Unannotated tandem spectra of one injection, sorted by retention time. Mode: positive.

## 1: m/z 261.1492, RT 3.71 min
Top [50-100%]: 98.974 | High [15-50%]: 99.977, 102.093, 140.001, 160.001, 160.034, 201.027 | Mid [4-15%]: 141.004, 141.016, 143.055, 149.021, 149.139, 158.994, 243.114

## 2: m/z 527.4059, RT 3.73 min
Top [50-100%]: 527.406 | High [15-50%]: 518.890 | Mid [4-15%]: 133.086, 341.339, 384.237 | Low [0-4%]: 89.060, 177.112, 199.123, 221.129, 221.145, 309.188, 333.807, 385.364, 510.406

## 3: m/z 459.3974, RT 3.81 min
Top [50-100%]: 459.393 | High [15-50%]: 69.046, 301.141, 442.325, 442.378 | Mid [4-15%]: 59.064, 88.113, 184.071, 315.169, 349.249, 406.159, 423.281, 424.367, 424.375

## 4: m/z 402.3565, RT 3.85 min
Top [50-100%]: 293.285, 367.321, 385.331 | High [15-50%]: 275.273 | Mid [4-15%]: 121.102, 135.118, 311.292, 384.335

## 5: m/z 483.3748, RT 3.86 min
Top [50-100%]: 483.373 | High [15-50%]: 270.279, 349.240, 474.861 | Mid [4-15%]: 133.086, 177.107, 363.258, 378.967, 423.291, 442.319, 466.347 | Low [0-4%]: 59.062, 88.117, 265.161

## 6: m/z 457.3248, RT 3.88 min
Top [50-100%]: 457.331 | Mid [4-15%]: 397.294 | Low [0-4%]: 59.063, 173.040, 323.227, 326.319, 337.233, 416.266, 416.290, 422.342, 440.264, 440.296, 440.364, 440.385

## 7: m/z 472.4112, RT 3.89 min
Top [50-100%]: 472.411 | High [15-50%]: 59.063, 413.264, 414.266 | Low [0-4%]: 88.114, 102.130, 139.081, 315.200, 437.263, 437.376, 454.324, 455.321, 455.337, 455.377

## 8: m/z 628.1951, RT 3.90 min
Top [50-100%]: 355.070, 371.101, 628.193 | High [15-50%]: 223.063, 266.997, 281.053, 341.016, 429.087, 445.119 | Mid [4-15%]: 207.031, 241.072, 297.083, 593.151

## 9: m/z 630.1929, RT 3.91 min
Top [50-100%]: 357.068, 373.100, 630.196 | High [15-50%]: 355.070, 356.068, 371.100, 372.103, 447.116 | Mid [4-15%]: 223.064, 225.059, 267.001, 281.052, 283.048, 431.088

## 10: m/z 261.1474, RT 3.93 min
Top [50-100%]: 98.975 | High [15-50%]: 99.979, 140.000, 141.004, 158.997, 160.002, 160.037, 201.059 | Mid [4-15%]: 141.035, 141.046, 159.027, 200.058, 219.120, 244.126

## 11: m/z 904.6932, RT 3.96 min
Top [50-100%]: 904.689 | Mid [4-15%]: 604.537, 605.548 | Low [0-4%]: 177.113, 577.532, 603.539, 631.562, 644.536, 644.561, 844.452, 886.563, 887.667, 887.704, 887.796

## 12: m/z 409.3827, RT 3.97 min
Top [50-100%]: 149.023, 392.287 | High [15-50%]: 150.026, 167.033 | Mid [4-15%]: 71.086, 168.037, 279.160, 280.160, 409.378

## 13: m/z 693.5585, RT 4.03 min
Top [50-100%]: 414.271, 415.268, 693.550 | High [15-50%]: 184.074, 301.142, 302.143, 413.266, 578.520 | Mid [4-15%]: 303.149 | Low [0-4%]: 675.516, 675.564

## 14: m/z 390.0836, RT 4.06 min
Top [50-100%]: 149.023, 167.034, 279.159 | High [15-50%]: 261.146, 373.328 | Mid [4-15%]: 71.087, 113.133, 355.213, 355.246, 355.325, 357.068, 373.107

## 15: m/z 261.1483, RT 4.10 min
Top [50-100%]: 98.976, 149.020 | High [15-50%]: 99.981, 140.000, 158.999, 160.039, 219.047, 220.060 | Mid [4-15%]: 141.004, 159.035, 200.974, 201.034, 201.058, 244.151

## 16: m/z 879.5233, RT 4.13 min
Top [50-100%]: 879.534 | High [15-50%]: 489.255 | Low [0-4%]: 317.104, 377.126, 391.286, 578.520, 579.526, 637.243, 750.360, 819.398, 819.466, 861.620

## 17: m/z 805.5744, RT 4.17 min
Top [50-100%]: 413.265, 414.269, 415.273

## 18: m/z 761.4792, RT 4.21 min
Top [50-100%]: 219.174, 743.531 | High [15-50%]: 184.073, 602.491 | Mid [4-15%]: 179.106, 688.406, 744.456

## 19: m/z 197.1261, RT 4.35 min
Top [50-100%]: 113.033, 113.056, 113.951, 155.075, 197.124 | High [15-50%]: 57.073, 114.955, 155.085, 155.988 | Mid [4-15%]: 153.083, 155.113

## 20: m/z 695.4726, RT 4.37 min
Top [50-100%]: 219.174 | High [15-50%]: 580.531, 580.543, 580.566 | Mid [4-15%]: 279.172, 566.316, 583.262, 639.306, 693.267

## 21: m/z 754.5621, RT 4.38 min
Top [50-100%]: 754.555 | Mid [4-15%]: 184.072, 613.480 | Low [0-4%]: 311.264, 359.259, 364.365, 571.439, 595.454, 595.479, 672.458, 698.366, 736.507, 736.528

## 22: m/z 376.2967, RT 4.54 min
Top [50-100%]: 376.297 | High [15-50%]: 341.299, 359.210, 359.320 | Mid [4-15%]: 256.966, 267.260, 341.195, 359.262, 359.352 | Low [0-4%]: 71.091, 88.110, 174.121, 255.977, 267.283

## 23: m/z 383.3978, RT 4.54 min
Top [50-100%]: 301.140 | High [15-50%]: 383.392

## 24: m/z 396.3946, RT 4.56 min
Top [50-100%]: 59.062, 396.397 | Mid [4-15%]: 118.123, 338.340, 351.356

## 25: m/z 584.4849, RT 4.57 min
Top [50-100%]: 584.485 | High [15-50%]: 441.322 | Mid [4-15%]: 315.180, 567.466 | Low [0-4%]: 133.082, 156.074, 177.091, 247.192, 291.232, 339.288, 414.326, 549.429, 549.478, 567.438

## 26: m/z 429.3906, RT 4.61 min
Top [50-100%]: 109.103, 411.383 | High [15-50%]: 127.109, 393.371 | Mid [4-15%]: 59.060, 67.057, 166.985, 180.993, 249.064, 267.284, 341.019, 383.326, 393.396, 427.870

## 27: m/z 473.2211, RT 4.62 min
Top [50-100%]: 417.160, 473.223 | Mid [4-15%]: 147.020, 165.031, 305.034, 361.098, 361.194

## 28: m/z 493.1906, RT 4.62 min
Top [50-100%]: 493.194 | High [15-50%]: 102.129, 103.085, 103.129, 223.050, 433.165 | Mid [4-15%]: 147.116, 149.011, 159.081, 215.134, 271.211, 476.312, 476.357 | Low [0-4%]: 241.065

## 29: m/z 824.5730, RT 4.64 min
Top [50-100%]: 824.580 | High [15-50%]: 806.571 | Mid [4-15%]: 184.073, 547.473, 641.514 | Low [0-4%]: 765.484, 765.506, 765.557, 807.510, 821.955

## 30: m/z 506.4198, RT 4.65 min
Top [50-100%]: 88.112, 377.088, 489.218, 506.426 | High [15-50%]: 429.247, 433.156 | Mid [4-15%]: 147.021, 321.030, 377.182, 433.139, 433.261, 489.301, 504.807 | Low [0-4%]: 116.146

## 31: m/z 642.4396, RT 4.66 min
Top [50-100%]: 625.324, 625.411, 642.440 | High [15-50%]: 119.084, 385.295, 505.353 | Mid [4-15%]: 239.237, 487.333, 487.351, 512.189, 513.185, 569.264, 624.311

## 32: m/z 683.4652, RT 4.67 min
Top [50-100%]: 623.313 | High [15-50%]: 500.441, 567.252, 622.310, 624.436 | Mid [4-15%]: 510.185, 511.187, 566.245

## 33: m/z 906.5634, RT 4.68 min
Top [50-100%]: 504.195, 906.565 | High [15-50%]: 285.171, 503.185, 522.213, 621.333, 628.307, 824.581, 889.526 | Mid [4-15%]: 286.315, 503.208, 521.197, 606.576, 621.302

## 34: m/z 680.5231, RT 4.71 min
Top [50-100%]: 621.312 | High [15-50%]: 59.063, 184.073, 509.185, 565.247, 680.526 | Mid [4-15%]: 60.065, 453.120, 622.321, 678.199

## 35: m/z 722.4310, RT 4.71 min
Top [50-100%]: 621.311, 722.428 | High [15-50%]: 102.128 | Low [0-4%]: 509.185, 565.249

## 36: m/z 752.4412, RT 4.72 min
Top [50-100%]: 752.439 | High [15-50%]: 132.138 | Mid [4-15%]: 184.073 | Low [0-4%]: 132.117, 185.078, 186.081, 621.337

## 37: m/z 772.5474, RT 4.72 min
Top [50-100%]: 772.549 | High [15-50%]: 754.538 | Mid [4-15%]: 184.072 | Low [0-4%]: 589.474, 613.485, 621.309, 713.463

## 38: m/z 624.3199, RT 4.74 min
Top [50-100%]: 624.322 | High [15-50%]: 568.260 | Mid [4-15%]: 511.190, 512.193, 567.257 | Low [0-4%]: 223.051, 224.055, 225.055, 281.119, 336.182, 337.183, 455.128, 456.134, 510.188

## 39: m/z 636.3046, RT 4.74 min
Top [50-100%]: 184.073, 495.440, 521.477, 565.226, 621.307 | High [15-50%]: 509.186, 565.257, 601.506, 619.282, 619.309, 619.337, 621.338 | Mid [4-15%]: 109.102

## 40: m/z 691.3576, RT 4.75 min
Top [50-100%]: 691.363 | Mid [4-15%]: 71.062, 184.071, 301.147, 413.267 | Low [0-4%]: 69.046, 70.048, 576.506, 643.281

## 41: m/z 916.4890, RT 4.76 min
Top [50-100%]: 621.311 | High [15-50%]: 638.335 | Mid [4-15%]: 509.182, 565.248, 916.491

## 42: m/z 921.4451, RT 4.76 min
Top [50-100%]: 643.294, 921.444 | High [15-50%]: 301.141

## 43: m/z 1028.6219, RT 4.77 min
Top [50-100%]: 621.311 | High [15-50%]: 638.339 | Mid [4-15%]: 565.246

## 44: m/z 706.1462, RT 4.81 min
Top [50-100%]: 184.072 | High [15-50%]: 86.073 | Mid [4-15%]: 297.078, 343.010, 358.075, 359.073, 372.108, 373.104, 374.099, 433.085, 547.468, 565.420, 646.303, 671.176

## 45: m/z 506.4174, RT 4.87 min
Top [50-100%]: 88.113, 506.424 | Mid [4-15%]: 471.254, 489.320 | Low [0-4%]: 433.242

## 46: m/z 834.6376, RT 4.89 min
Top [50-100%]: 776.582 | Mid [4-15%]: 184.073, 219.174, 581.338, 651.507, 761.459, 775.506, 817.526

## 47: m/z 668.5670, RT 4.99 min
Top [50-100%]: 668.559 | Mid [4-15%]: 405.325, 623.305, 627.310 | Low [0-4%]: 89.059, 161.113, 177.112, 179.130, 265.154, 273.238, 510.165, 511.192, 623.327, 627.325

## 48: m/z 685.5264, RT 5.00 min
Top [50-100%]: 685.522 | High [15-50%]: 626.456 | Mid [4-15%]: 502.455, 644.291 | Low [0-4%]: 59.062, 480.490, 544.464, 644.330

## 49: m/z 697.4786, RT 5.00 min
Top [50-100%]: 514.459, 638.452

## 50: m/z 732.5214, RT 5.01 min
Top [50-100%]: 184.072, 547.471, 591.502 | High [15-50%]: 573.496, 674.531 | Mid [4-15%]: 313.274, 337.276, 339.300, 549.460, 714.503

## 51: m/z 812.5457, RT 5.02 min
Top [50-100%]: 812.552 | High [15-50%]: 311.258, 313.273, 385.273, 387.287, 795.522 | Mid [4-15%]: 184.072, 337.275, 339.291, 361.277, 627.532, 777.508 | Low [0-4%]: 777.533, 794.570

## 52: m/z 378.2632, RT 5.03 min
Top [50-100%]: 100.114, 357.252, 357.749, 378.264 | High [15-50%]: 162.949, 357.771, 361.215, 361.322 | Mid [4-15%]: 83.083, 149.033, 295.166, 348.245, 357.233, 358.251

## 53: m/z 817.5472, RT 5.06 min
Top [50-100%]: 817.550 | High [15-50%]: 219.173, 688.397, 744.456 | Mid [4-15%]: 163.111, 364.187, 470.225, 526.292, 576.271, 632.331, 800.522 | Low [0-4%]: 505.237

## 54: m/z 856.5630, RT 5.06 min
Top [50-100%]: 856.554 | High [15-50%]: 796.505, 798.563 | Mid [4-15%]: 184.073, 639.472, 780.557, 796.480 | Low [0-4%]: 304.020, 692.373, 698.526, 795.476, 798.666, 838.590

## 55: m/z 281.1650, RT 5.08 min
Top [50-100%]: 149.023, 150.027, 151.027 | High [15-50%]: 207.093, 281.167 | Mid [4-15%]: 122.032, 123.032, 206.091

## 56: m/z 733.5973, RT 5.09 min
Top [50-100%]: 675.543 | High [15-50%]: 184.073, 733.591

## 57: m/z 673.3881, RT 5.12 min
Top [50-100%]: 184.072, 532.451, 656.453 | High [15-50%]: 119.088, 147.108, 301.141, 395.309, 637.585 | Mid [4-15%]: 369.365, 575.499

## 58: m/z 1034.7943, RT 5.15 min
Top [50-100%]: 678.505, 697.503, 697.529 | High [15-50%]: 644.285, 644.311, 676.531, 678.521, 700.509, 701.493, 899.529 | Mid [4-15%]: 413.264, 700.480, 712.468, 714.459

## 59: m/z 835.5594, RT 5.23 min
Top [50-100%]: 777.583, 835.557 | Mid [4-15%]: 184.072, 219.172, 308.123, 364.190, 526.293, 723.540, 776.577

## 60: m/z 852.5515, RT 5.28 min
Top [50-100%]: 575.504, 852.559 | Mid [4-15%]: 184.072, 834.599, 835.538

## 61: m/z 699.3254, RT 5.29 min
Top [50-100%]: 640.464 | High [15-50%]: 516.477 | Mid [4-15%]: 184.072

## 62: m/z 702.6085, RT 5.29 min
Top [50-100%]: 184.073 | High [15-50%]: 185.076 | Mid [4-15%]: 684.549

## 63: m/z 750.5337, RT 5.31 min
Top [50-100%]: 567.438, 691.426 | High [15-50%]: 184.073, 545.455 | Mid [4-15%]: 146.980, 496.345, 561.482, 692.532, 705.516

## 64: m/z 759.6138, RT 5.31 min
Top [50-100%]: 701.559 | High [15-50%]: 184.071 | Mid [4-15%]: 363.291, 364.295, 574.492, 600.511, 618.519, 699.543

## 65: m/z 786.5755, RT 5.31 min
Top [50-100%]: 728.522, 786.569 | High [15-50%]: 645.545 | Mid [4-15%]: 184.072, 627.534, 768.550

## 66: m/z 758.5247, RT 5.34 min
Top [50-100%]: 758.534 | Mid [4-15%]: 184.073, 363.286, 573.487, 617.508 | Low [0-4%]: 311.255, 313.273, 339.289, 486.305, 599.493, 599.515, 617.454, 700.541, 740.519

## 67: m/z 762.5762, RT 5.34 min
Top [50-100%]: 704.523 | High [15-50%]: 184.073, 762.574

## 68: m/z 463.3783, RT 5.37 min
Top [50-100%]: 445.372, 463.381 | High [15-50%]: 177.090, 342.022, 430.099, 446.122 | Mid [4-15%]: 139.072, 147.062, 338.354, 341.009, 399.357, 399.375, 403.361, 427.354

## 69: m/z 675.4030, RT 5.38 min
Top [50-100%]: 184.073 | Mid [4-15%]: 534.447, 534.475

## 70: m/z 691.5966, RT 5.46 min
Top [50-100%]: 184.073 | High [15-50%]: 185.076, 186.078 | Mid [4-15%]: 673.555

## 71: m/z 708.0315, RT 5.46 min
Top [50-100%]: 184.073, 704.520 | High [15-50%]: 185.076, 186.077, 652.454, 689.539, 689.565 | Mid [4-15%]: 124.999, 187.082, 336.317, 528.476, 667.412, 693.532, 705.532

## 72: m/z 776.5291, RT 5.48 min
Top [50-100%]: 776.528 | Mid [4-15%]: 184.073, 593.451, 717.441, 718.537 | Low [0-4%]: 281.050, 355.066, 371.101, 429.088, 445.124, 571.468, 689.565, 730.543, 731.551

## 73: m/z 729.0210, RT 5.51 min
Top [50-100%]: 184.073 | High [15-50%]: 729.022 | Mid [4-15%]: 185.076

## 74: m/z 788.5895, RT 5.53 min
Top [50-100%]: 730.539 | High [15-50%]: 788.591 | Mid [4-15%]: 184.073

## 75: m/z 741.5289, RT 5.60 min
Top [50-100%]: 741.526 | High [15-50%]: 730.538 | Mid [4-15%]: 184.073, 558.459, 569.454, 682.453, 693.446 | Low [0-4%]: 536.477, 731.538

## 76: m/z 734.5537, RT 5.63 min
Top [50-100%]: 734.551 | Mid [4-15%]: 184.073, 185.076, 186.077, 549.487 | Low [0-4%]: 187.084, 593.456, 593.516, 691.441, 719.536, 730.528, 730.553, 732.202

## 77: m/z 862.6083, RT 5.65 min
Top [50-100%]: 804.550, 862.610 | High [15-50%]: 602.524 | Mid [4-15%]: 184.073, 520.506, 538.525, 677.527, 731.536, 844.630

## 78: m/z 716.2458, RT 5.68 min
Top [50-100%]: 184.073 | Mid [4-15%]: 185.077, 698.552

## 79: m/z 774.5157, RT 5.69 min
Top [50-100%]: 184.073, 589.515, 633.489 | Mid [4-15%]: 339.288, 756.550

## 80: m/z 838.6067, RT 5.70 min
Top [50-100%]: 780.555 | High [15-50%]: 838.598 | Mid [4-15%]: 184.072

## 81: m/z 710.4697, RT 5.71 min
Top [50-100%]: 710.474 | High [15-50%]: 569.455 | Mid [4-15%]: 569.475, 667.423 | Low [0-4%]: 120.968, 164.009, 184.074, 186.078, 341.309, 527.537, 547.475, 547.490, 651.466, 692.624

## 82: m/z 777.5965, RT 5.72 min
Top [50-100%]: 719.543, 777.600 | High [15-50%]: 184.073, 340.295 | Mid [4-15%]: 339.292, 341.297, 718.545

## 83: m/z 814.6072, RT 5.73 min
Top [50-100%]: 756.554 | High [15-50%]: 814.605 | Mid [4-15%]: 184.073

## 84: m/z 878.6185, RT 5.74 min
Top [50-100%]: 601.520 | High [15-50%]: 861.548 | Mid [4-15%]: 313.273

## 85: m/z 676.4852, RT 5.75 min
Top [50-100%]: 535.473 | Mid [4-15%]: 184.073

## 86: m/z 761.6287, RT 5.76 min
Top [50-100%]: 703.576 | High [15-50%]: 184.073 | Mid [4-15%]: 576.507

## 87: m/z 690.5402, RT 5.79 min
Top [50-100%]: 549.482 | High [15-50%]: 184.076 | Mid [4-15%]: 547.472, 548.484, 575.497, 575.521

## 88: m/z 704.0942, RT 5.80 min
Top [50-100%]: 184.073 | Mid [4-15%]: 125.000, 185.076, 685.565

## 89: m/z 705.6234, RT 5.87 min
Top [50-100%]: 184.073 | High [15-50%]: 185.076, 186.077 | Mid [4-15%]: 687.570

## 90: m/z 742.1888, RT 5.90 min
Top [50-100%]: 184.072, 601.503 | High [15-50%]: 311.258, 599.500, 706.535, 728.514, 730.548 | Mid [4-15%]: 545.448, 600.488, 708.549, 709.542, 725.545, 729.521, 731.544

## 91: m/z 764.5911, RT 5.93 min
Top [50-100%]: 706.540 | High [15-50%]: 184.073, 623.506 | Mid [4-15%]: 579.525

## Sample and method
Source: Homo sapiens
Study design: Lipidomics of HuH-7_Lok liver cell lines with stable overexpression or shRNA knockdown of NAFLD-associated genes such as PNPLA3, GCKR, PPP1R3B and TM6SF2. All cells were loaded with oleate-BSA before collection. The design compares modified lines with vector or non-targeting controls.
Strain: HuH-7_Lok
Dose: 200 µM oleate for 24 h
Treatment: BSA-oleate
Genotype: TM6SF2 knockdown (shRNA)
Material: HuH-7_Lok liver cell line cells
Medium: delipidated serum DMEM
Title: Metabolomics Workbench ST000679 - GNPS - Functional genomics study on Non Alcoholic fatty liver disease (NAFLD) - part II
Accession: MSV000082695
